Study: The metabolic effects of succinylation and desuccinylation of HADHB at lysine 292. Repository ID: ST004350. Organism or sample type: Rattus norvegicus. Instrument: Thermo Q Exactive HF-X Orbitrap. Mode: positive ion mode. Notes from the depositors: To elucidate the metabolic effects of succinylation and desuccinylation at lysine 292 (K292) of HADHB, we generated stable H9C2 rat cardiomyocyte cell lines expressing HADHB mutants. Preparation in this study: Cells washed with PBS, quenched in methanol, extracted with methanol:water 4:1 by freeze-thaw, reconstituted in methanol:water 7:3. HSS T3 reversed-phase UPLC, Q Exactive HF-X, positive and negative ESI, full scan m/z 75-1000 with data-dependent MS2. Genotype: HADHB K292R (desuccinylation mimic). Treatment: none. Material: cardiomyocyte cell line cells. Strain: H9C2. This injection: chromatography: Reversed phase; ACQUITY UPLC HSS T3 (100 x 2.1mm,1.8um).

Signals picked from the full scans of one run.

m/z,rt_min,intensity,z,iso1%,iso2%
89.108,0.57,2.9e7,1,6,-
165.051,0.58,1.2e7,1,14,16
110.021,0.60,4.8e7,-,-,-
98.513,0.60,2.0e7,-,-,-
94.046,0.60,1.5e7,-,-,-
173.985,0.60,1.4e7,-,-,-
129.139,0.62,7.6e7,1,7,-
112.113,0.62,5.5e7,1,8,-
278.954,0.62,1.2e7,-,-,-
168.147,0.63,2.1e7,-,-,-
802.023,0.65,2.1e7,2,65,-
268.998,0.66,1.3e9,1,7,1
186.996,0.66,8.8e8,1,5,1
351.001,0.66,4.8e8,1,9,2
433.003,0.66,4.7e8,1,11,3
515.008,0.66,4.3e8,1,13,3
597.014,0.66,2.7e8,1,14,4
679.012,0.66,2.0e8,1,18,4
761.019,0.66,1.4e8,1,20,5
843.018,0.66,1.1e8,-,-,-
284.971,0.66,6.5e7,1,10,10
202.970,0.66,3.9e7,-,-,-
638.012,0.66,3.5e7,-,-,-
720.014,0.66,3.3e7,2,46,-
366.976,0.66,3.3e7,-,-,-
448.981,0.66,3.1e7,-,-,-
530.983,0.66,3.0e7,-,-,-
556.011,0.66,2.0e7,-,-,-
612.986,0.66,1.7e7,-,-,-
884.027,0.66,1.6e7,2,59,-
694.986,0.66,1.5e7,-,-,-
926.029,0.66,1.5e7,-,-,-
679.516,0.66,1.3e7,-,-,-
120.966,0.66,1.3e7,-,-,-
104.993,0.67,9.4e8,1,2,1
185.115,0.67,6.6e7,1,9,-
301.142,0.67,2.9e7,1,17,-
147.113,0.67,1.9e7,-,-,-
96.042,0.67,1.7e7,-,-,-
146.166,0.68,2.8e8,1,8,-
